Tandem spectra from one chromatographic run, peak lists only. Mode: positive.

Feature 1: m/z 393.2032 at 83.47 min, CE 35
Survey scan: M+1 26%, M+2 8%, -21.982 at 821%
strong (>30%): 154.9431 317.1497 317.7765 375.2498 378.3144
medium (5-30%): 203.2426 226.0266 239.1506 244.9958 295.3249 335.2100 377.6757 383.3709
weak (<5%): 189.9507

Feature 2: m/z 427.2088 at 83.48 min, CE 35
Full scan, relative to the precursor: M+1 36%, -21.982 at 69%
strong (>30%): 409.1485
medium (5-30%): 355.1152 381.2781 399.1775

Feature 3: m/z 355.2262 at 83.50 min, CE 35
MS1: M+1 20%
strong (>30%): 149.0092 257.1682 337.1894
medium (5-30%): 191.0659 205.1219
weak (<5%): 299.1299

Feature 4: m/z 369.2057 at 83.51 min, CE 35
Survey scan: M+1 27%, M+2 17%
strong (>30%): 203.1008 267.2105 269.2697 351.3694
medium (5-30%): 149.0516 173.0840 197.2216 201.1748 219.0320 227.2382 229.1735 237.2914 309.1824 323.1816

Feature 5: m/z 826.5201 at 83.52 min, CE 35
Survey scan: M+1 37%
strong (>30%): 292.1479 405.4017 471.4708 481.4379 665.7528 666.7100 743.1144 775.1890 810.1950
medium (5-30%): 291.2780 455.9612 545.5751 767.7058 811.0201

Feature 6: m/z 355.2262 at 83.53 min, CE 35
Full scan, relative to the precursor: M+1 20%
strong (>30%): 149.0183 257.1170 337.1525
medium (5-30%): 191.0988 205.1442

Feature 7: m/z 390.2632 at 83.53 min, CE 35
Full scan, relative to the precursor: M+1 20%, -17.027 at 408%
strong (>30%): 344.2706 372.2393
medium (5-30%): 118.1126 163.9467 187.1086 204.0698 271.1945 278.1856 309.1648 320.1076 326.3809 328.3666 349.3522 375.9972

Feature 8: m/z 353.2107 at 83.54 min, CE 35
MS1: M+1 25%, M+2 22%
strong (>30%): 203.2051 255.2119 269.1385 271.1921 335.3081
medium (5-30%): 148.9885 151.0325 191.0384 215.1248 253.1952 283.0902 293.3409 295.2581 297.1752

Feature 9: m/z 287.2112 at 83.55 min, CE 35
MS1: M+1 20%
strong (>30%): 143.9939 161.0114 203.0014 270.2214
medium (5-30%): 202.1459 269.0844
weak (<5%): 201.0652

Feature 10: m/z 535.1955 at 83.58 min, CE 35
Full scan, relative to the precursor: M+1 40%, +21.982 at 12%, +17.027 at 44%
strong (>30%): 460.3959 461.4030 475.3956 477.4333 489.0401 516.4511 517.5469
medium (5-30%): 255.2475 313.1859 358.3278 393.0934 447.3334 464.4565 493.0821

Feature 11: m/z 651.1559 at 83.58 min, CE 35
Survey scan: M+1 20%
strong (>30%): 271.0416 519.1954
medium (5-30%): 565.0374
weak (<5%): 433.0952

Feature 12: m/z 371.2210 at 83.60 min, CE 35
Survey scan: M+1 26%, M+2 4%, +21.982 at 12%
strong (>30%): 297.1794 327.2531 353.2737 355.1256
medium (5-30%): 135.1022 161.0572 164.9633 207.7534 311.0832 313.1370 325.2889 335.0652 339.2551 343.1100

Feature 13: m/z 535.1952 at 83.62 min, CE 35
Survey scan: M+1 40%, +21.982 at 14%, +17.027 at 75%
strong (>30%): 313.1988 341.0080 461.3078 475.2824 477.4459 516.4230 517.2841 517.8864
medium (5-30%): 240.2508 357.3865 363.1019 447.2790 493.4103 505.4730

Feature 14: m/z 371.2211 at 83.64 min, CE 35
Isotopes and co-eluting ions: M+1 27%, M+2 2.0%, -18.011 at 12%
strong (>30%): 353.3186
medium (5-30%): 151.0623 165.0889 173.0892 191.0164 221.1586 231.0341 271.2991 283.0291 295.1536 297.2478 326.3459 343.3837 355.2036

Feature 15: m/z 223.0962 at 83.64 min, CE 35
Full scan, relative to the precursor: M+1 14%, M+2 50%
strong (>30%): 193.1154 195.0132
medium (5-30%): 163.0646 165.0637 181.9891 190.9848 208.0099
weak (<5%): 207.0001

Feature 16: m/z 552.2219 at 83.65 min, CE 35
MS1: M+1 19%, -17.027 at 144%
strong (>30%): 349.3038 379.0586 533.3001 534.2830
medium (5-30%): 163.1060 255.0795 267.2391 277.1757 439.2232 492.5200 505.0401 506.3472 524.5366 535.0724

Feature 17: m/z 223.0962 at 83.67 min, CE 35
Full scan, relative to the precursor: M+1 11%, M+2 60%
strong (>30%): 193.0450 195.0269
medium (5-30%): 165.0458 182.0738 191.1420 207.0685 208.0936
weak (<5%): 163.1350

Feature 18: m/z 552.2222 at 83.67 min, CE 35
strong (>30%): 184.1277 477.5410 491.2290 533.3553 534.3204
medium (5-30%): 163.1132 267.9221 392.9387 422.0997 435.3942 493.3665 516.6174 522.2967 535.2969

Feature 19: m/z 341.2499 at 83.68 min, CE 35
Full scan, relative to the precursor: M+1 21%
strong (>30%): 323.2168
medium (5-30%): 247.2511 309.2419

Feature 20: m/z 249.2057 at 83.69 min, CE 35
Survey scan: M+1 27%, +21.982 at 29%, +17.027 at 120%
strong (>30%): 173.0257 231.0607
medium (5-30%): 114.8749 117.0061 174.9689 189.2217 190.0906 192.9650 204.8727 207.0733 216.0767 221.1339 234.2569
weak (<5%): 203.2055

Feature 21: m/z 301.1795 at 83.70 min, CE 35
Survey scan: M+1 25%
strong (>30%): 286.0840
medium (5-30%): 241.1349 269.2680 283.2298 287.1449

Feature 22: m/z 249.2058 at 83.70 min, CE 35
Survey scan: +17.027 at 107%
strong (>30%): 172.9408 231.1039
medium (5-30%): 114.8880 116.9950 189.0177 190.9844 193.1811 203.7615 205.0237 207.1488 213.2177 215.8800 221.0353 234.0652

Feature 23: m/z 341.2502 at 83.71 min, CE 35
strong (>30%): 323.2298
medium (5-30%): 247.2397

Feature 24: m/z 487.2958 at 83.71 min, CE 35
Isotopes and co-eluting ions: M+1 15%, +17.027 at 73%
strong (>30%): 323.0615 375.2404 431.2215
medium (5-30%): 469.1429

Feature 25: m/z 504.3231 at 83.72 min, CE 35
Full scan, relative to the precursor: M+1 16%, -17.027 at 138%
strong (>30%): 487.1247
medium (5-30%): 468.8143 486.4839

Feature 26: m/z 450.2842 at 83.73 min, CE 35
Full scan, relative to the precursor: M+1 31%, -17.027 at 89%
strong (>30%): 269.3279 349.3029 406.2545 432.2628 433.0831
medium (5-30%): 134.1325 174.9608 226.2319 232.9785 267.0299 373.4406 392.2574 403.9327 420.3484

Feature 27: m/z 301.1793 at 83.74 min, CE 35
strong (>30%): 286.0987
medium (5-30%): 241.1299 283.1752 287.0664
weak (<5%): 269.2784

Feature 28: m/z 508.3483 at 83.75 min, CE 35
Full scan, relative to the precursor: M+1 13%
strong (>30%): 490.3975
medium (5-30%): 184.0911 213.9913 270.0226 329.1639 434.4388 451.9886 453.2151 465.4247
weak (<5%): 410.9706

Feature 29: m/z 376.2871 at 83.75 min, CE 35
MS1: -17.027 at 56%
strong (>30%): 320.0969
medium (5-30%): 133.1521 140.0512 198.2144 227.2017 249.1892 264.0473 288.7339 294.2249 348.1904 358.2331 359.1281 367.2770
weak (<5%): 257.0780

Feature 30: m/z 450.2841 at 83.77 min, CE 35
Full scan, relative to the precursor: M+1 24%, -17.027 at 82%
strong (>30%): 361.3978 432.3492 433.1006
medium (5-30%): 164.9404 240.0833 263.0584 306.2157 317.2832 375.2782 388.9468 392.4476 393.1919 404.2654 422.4651

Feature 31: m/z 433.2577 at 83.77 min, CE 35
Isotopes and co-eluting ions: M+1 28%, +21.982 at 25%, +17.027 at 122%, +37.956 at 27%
strong (>30%): 251.2217 271.0927
medium (5-30%): 147.0164 215.1674 233.1427 268.9109 414.4986 415.1584
weak (<5%): 155.0367 165.0900

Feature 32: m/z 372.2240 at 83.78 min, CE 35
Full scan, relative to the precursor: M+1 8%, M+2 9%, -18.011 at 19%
strong (>30%): 354.1586
medium (5-30%): 165.0950 187.0212 189.0009 203.1669 256.2552 271.0396 283.3331 293.3494 296.2394 297.2773 336.3705 354.9370 362.9131

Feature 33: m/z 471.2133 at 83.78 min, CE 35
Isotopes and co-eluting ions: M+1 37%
strong (>30%): 307.1929 430.1103 452.2208 453.1906
medium (5-30%): 217.8325 283.2086 297.1981 311.2874 381.1581 383.3894 397.3190 425.1691 435.3707 447.4882

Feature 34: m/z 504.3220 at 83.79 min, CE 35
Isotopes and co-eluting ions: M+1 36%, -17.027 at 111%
strong (>30%): 486.7285 487.3714
medium (5-30%): 250.8457 468.3571 469.0657

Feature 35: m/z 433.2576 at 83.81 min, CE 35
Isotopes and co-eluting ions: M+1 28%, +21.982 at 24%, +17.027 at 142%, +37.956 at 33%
strong (>30%): 234.1599 251.1084 252.2279 272.1567 415.4683 416.2775
medium (5-30%): 233.1932 259.7726 270.2766 366.1480 397.3163 414.2543 425.1728 426.7221

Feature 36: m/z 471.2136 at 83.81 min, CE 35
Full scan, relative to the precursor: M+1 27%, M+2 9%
strong (>30%): 218.1297 307.2572 429.8690 453.3547
medium (5-30%): 225.0829 255.0021 257.1452 281.1321 329.0165 339.1567 341.3689 382.2458 397.2684 435.8900

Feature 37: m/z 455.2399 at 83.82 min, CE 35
strong (>30%): 291.2193 313.2307 436.1801
medium (5-30%): 314.3243 437.0916

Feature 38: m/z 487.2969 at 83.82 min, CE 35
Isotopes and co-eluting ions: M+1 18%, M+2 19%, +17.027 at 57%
strong (>30%): 323.2048 375.2614 431.1873
medium (5-30%): 469.2807
weak (<5%): 305.2216

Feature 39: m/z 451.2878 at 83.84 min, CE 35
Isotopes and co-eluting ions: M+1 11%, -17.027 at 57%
strong (>30%): 393.2679 433.2738 434.1519
medium (5-30%): 273.0658 277.3235 319.3419 351.0817 361.3508 363.2580 389.1675 390.3166 391.1636 401.6989 407.3778

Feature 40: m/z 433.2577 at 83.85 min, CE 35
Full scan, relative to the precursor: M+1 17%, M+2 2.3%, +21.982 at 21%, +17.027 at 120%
strong (>30%): 216.1964 234.1996 251.2863 252.3167 272.0914 398.4342 416.1536
medium (5-30%): 147.0896 155.0043 167.0571 266.1982 270.2589 271.0912 424.6652

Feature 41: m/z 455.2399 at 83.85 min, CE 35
strong (>30%): 291.3101
medium (5-30%): 313.2617 314.2675 436.4275 437.2314

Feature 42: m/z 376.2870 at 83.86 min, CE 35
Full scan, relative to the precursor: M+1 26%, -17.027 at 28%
strong (>30%): 319.1553 320.1321 341.0472 358.1366
medium (5-30%): 132.9403 177.9562 246.8993 255.2333 263.0618 264.1593 283.1407 327.1289 359.1877 367.1668

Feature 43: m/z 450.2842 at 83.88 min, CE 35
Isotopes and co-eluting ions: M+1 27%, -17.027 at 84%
strong (>30%): 433.3985 434.1410
medium (5-30%): 252.2519 369.3405 391.0321 393.2554 405.2581
weak (<5%): 205.1475 209.1096 250.0939 255.0475 261.1918 300.8444 382.8633

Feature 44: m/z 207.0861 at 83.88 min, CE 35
strong (>30%): 133.0561 146.9362 150.9666 189.0428
medium (5-30%): 89.0226 110.9871 128.8935 145.0506 149.0631 175.0452 175.9725 176.9217 178.9991 192.1604

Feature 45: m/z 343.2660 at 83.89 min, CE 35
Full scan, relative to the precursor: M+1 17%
strong (>30%): 325.2011
medium (5-30%): 307.3509
weak (<5%): 221.2252

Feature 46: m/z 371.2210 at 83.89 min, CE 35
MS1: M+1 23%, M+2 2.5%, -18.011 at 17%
strong (>30%): 354.4037
medium (5-30%): 189.0925 203.0338 206.2128 232.0963 252.1733 256.0295 271.9953 293.0875 298.2533 311.9885 353.6873 355.3481 356.2555

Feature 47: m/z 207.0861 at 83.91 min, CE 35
strong (>30%): 133.0722 151.1010 188.9894
medium (5-30%): 68.9571 88.9935 110.9779 129.0244 145.0509 146.9373 149.0243 175.1580 176.0683 177.0193 179.0890

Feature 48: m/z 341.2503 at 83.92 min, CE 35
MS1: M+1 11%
strong (>30%): 325.2074
medium (5-30%): 307.3088

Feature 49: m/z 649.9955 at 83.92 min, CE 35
strong (>30%): 509.5469
medium (5-30%): 271.1892 345.3593 399.2642 475.1551 476.5174 481.3015 491.5286 508.8560 589.5562 593.4579 613.7347 631.3256 632.5544

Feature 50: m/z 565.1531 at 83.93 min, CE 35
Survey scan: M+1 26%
strong (>30%): 271.0022 433.0265
medium (5-30%): 547.3093

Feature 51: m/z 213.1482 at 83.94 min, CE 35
strong (>30%): 181.0465

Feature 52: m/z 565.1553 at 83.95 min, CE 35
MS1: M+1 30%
strong (>30%): 271.0324 433.1423
medium (5-30%): 547.1452

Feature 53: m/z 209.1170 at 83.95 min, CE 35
strong (>30%): 168.0067 194.0497
medium (5-30%): 177.0478 181.0428

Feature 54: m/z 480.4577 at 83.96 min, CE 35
strong (>30%): 339.2668
medium (5-30%): 253.2543 287.0058 304.1735 391.1246 392.3583 436.4176 444.4994 461.7976 462.4454 463.2379 471.1353
weak (<5%): 317.1654 434.4391

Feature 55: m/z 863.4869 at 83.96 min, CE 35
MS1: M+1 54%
strong (>30%): 445.4821 491.1988 517.2700 519.7663 549.5922 588.2024 616.7255 623.6198 647.6857 661.9214 683.5093 701.4474 761.4332 845.6255

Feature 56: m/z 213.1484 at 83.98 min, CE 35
strong (>30%): 181.0522

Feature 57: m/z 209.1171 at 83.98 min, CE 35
strong (>30%): 168.0644 194.0545
medium (5-30%): 177.0524 181.0946

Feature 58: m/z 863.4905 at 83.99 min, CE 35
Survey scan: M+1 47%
strong (>30%): 431.2958 599.1802 727.8560 805.3972 845.5704
medium (5-30%): 492.2056 531.2305 545.4244 571.1505 577.3984 615.6597 683.5660 700.0128 703.4398

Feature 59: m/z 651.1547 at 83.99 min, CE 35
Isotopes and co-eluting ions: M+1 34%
strong (>30%): 271.0794 272.0220 510.3672 520.2289
medium (5-30%): 434.1396 511.4839 519.2648 566.1758 591.3889 634.2034
weak (<5%): 509.4909 608.0995

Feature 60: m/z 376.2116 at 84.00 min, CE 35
strong (>30%): 319.1892 320.2697 341.0087 358.3435
medium (5-30%): 133.1763 185.1186 203.1944 298.7644 305.2987 330.3480 336.1820 344.2610 359.1552 367.1680

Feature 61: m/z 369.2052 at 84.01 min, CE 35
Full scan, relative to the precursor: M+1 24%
strong (>30%): 165.1458 351.2607
medium (5-30%): 150.9736 191.0419 219.0869 229.0964 231.0787 266.9913 269.1959 309.3111 311.1276 323.1255 327.0844 333.2686

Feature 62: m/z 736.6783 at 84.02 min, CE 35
strong (>30%): 663.4893 718.3882
medium (5-30%): 271.1883 382.1940 448.0733 458.9400 491.5867 522.2937 611.7633 638.6183 677.7905 688.9470 700.3429 719.0204

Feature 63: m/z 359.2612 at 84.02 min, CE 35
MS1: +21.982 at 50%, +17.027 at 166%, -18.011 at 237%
strong (>30%): 341.1477
medium (5-30%): 342.0420
weak (<5%): 251.1974 265.2774 271.0267 323.2524 331.3601

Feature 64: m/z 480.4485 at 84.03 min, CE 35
strong (>30%): 339.3977
medium (5-30%): 462.2249 463.2887
weak (<5%): 391.4592

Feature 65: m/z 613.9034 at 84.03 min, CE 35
strong (>30%): 351.2026 391.1030 433.1890 439.1830 482.0304 483.3657 539.9907 541.4374 551.6185 553.2523 569.3517 577.3344 581.3951 596.1645

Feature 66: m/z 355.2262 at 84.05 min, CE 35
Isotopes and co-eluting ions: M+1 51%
strong (>30%): 149.0832 257.2018 337.2437
medium (5-30%): 191.1710 205.1899 231.0562 255.1020 267.1442 281.1762 299.0751 314.3867 331.2997
weak (<5%): 217.1743 327.3447

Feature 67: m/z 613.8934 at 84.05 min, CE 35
strong (>30%): 369.2413 382.2089 449.2984 483.0646 553.0663 572.1293 590.8817 595.2283 596.3276
medium (5-30%): 305.2139 351.3649 397.6747 439.3169 541.3105

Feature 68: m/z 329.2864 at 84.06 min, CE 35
strong (>30%): 252.9173 311.1978
medium (5-30%): 174.9064 251.1205 255.1038 282.7836 287.7343 297.2814
weak (<5%): 187.0284 269.3202 293.0963 310.2704

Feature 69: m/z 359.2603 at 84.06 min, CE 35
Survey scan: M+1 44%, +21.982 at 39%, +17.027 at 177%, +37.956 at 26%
strong (>30%): 341.2035
medium (5-30%): 148.1450 158.9090 205.0348 221.1540 251.1612 300.1729 315.2135 318.2659
weak (<5%): 215.0718 247.2328 293.0401 324.9591

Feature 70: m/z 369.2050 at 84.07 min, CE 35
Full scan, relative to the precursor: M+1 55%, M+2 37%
strong (>30%): 165.0023 351.1677
medium (5-30%): 189.1262 191.0796 205.2538 219.0577 227.2881 229.1479 295.2109 311.2401 323.3154 327.2441 333.1613 341.0357

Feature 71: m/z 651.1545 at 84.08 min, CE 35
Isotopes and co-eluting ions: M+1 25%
strong (>30%): 271.1202 519.1182
medium (5-30%): 433.1190 509.3477 564.9955
weak (<5%): 475.2367 510.4180

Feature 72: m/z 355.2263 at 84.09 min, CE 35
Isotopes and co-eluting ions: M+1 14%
strong (>30%): 149.0623 257.0706 337.3586
medium (5-30%): 191.0709 205.1175 231.0977 255.1736 267.0921 295.2216 299.0934 313.2777 314.1283 331.0161 336.7080

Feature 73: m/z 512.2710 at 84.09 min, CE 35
strong (>30%): 494.3402
medium (5-30%): 324.3307 327.3462 363.2379 378.2864 380.1856 394.2446 402.4275 437.1728 452.1270 455.0799 461.1779 476.1344 495.3254

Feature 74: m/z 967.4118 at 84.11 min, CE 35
strong (>30%): 342.0989 393.1887 471.4539 684.3028 689.5606 773.6896 791.2552 907.5055 913.4966 949.4081 950.1904
medium (5-30%): 531.4017 769.4653 871.9214

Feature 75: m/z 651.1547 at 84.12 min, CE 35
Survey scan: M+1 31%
strong (>30%): 271.0785 519.1182
medium (5-30%): 433.2229 509.3781
weak (<5%): 565.0291

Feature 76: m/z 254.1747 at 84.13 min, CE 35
strong (>30%): 176.0314 206.1010 210.0952 236.0999
medium (5-30%): 151.9388 161.9722 164.1246 188.0747 190.0928 208.1797 212.2283 218.0841 226.1982 239.0914

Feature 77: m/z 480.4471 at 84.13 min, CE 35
strong (>30%): 339.3864
medium (5-30%): 462.3239 463.3028

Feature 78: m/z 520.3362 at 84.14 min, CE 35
strong (>30%): 184.0225 502.3315
medium (5-30%): 271.0964 272.2184 433.7578

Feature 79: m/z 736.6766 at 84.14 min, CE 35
strong (>30%): 466.0294 647.2492 663.3878 718.3854 719.3377
medium (5-30%): 331.1902 440.3043 519.5704 530.1746 542.1396 552.1707 605.0864 634.1948 673.3803

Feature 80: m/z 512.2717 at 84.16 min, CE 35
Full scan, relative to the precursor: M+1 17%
strong (>30%): 354.2216 494.0676 494.7640
medium (5-30%): 326.0468 327.3751 341.2053 438.1902 450.3851 453.0564 466.0555 469.4486 480.5036 493.1411 495.4160

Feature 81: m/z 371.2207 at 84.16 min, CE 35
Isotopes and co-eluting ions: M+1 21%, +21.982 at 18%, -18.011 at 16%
strong (>30%): 353.1277
medium (5-30%): 165.0174 191.0019 205.2485 221.1550 231.0017 270.9627 283.0697 296.9336 309.0959 311.1866 335.2639 354.7114 355.4184

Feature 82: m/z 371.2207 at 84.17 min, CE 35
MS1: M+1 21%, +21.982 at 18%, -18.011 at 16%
strong (>30%): 354.3701 355.2860
medium (5-30%): 211.0770 249.1363 259.1831 273.0392 296.0316 309.6986 317.3424 327.3481 337.2960 345.3495 356.3633 357.2166

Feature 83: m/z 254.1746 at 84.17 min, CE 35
strong (>30%): 210.0681 236.0795
medium (5-30%): 161.8746 172.0598 175.9668 192.2016 194.0766 199.9716 206.0751 208.1037 218.2134 224.0762 226.2280 239.2782

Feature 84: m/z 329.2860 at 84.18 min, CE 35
strong (>30%): 252.8987 311.2696
medium (5-30%): 174.9655 250.9840 255.2092 270.2090 283.0506 297.2184

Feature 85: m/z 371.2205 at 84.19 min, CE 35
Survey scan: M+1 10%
strong (>30%): 353.3194
medium (5-30%): 151.0785 165.0348 204.9924 221.0934 231.0545 241.0980 257.1759 297.0988 325.3558 339.3134 343.3778 352.6611 355.1908

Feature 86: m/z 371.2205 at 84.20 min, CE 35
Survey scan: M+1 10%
strong (>30%): 355.2990
medium (5-30%): 149.0060 199.2004 257.1318 283.2497 311.1062 327.1950 331.3392 332.2764 337.3732 340.9943 356.3425 357.1935 363.8091

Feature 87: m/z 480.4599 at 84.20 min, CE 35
strong (>30%): 339.2784
medium (5-30%): 462.3138

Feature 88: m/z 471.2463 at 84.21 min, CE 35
strong (>30%): 217.8798 430.0055
medium (5-30%): 176.8478 307.2091 384.1093 429.3492 447.2863 453.3050
weak (<5%): 424.9733 455.9746

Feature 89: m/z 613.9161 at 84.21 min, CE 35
strong (>30%): 448.3406 572.3450 595.3959 596.4966
medium (5-30%): 324.6975 359.0101 367.1673 455.3943 471.2314 482.9621 487.0508 517.6790 553.5537 581.3862

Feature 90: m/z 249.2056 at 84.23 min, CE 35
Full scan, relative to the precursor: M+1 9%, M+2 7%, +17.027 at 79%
strong (>30%): 114.9297 172.9995
medium (5-30%): 100.9299 116.9300 174.9765 231.0283

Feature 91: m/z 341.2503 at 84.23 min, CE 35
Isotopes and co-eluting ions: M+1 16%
strong (>30%): 323.2066
medium (5-30%): 247.2774

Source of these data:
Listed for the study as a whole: Petroselinum crispum, blank sample
Acquired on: LTQ-FT (Thermo Fisher Scientific)
Run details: organism: Petroselinum crispum; cultivar: Paramount; treatment: greenhouse grown; tissue: shoot
Title: LC-MS analysis of parsley
Accession: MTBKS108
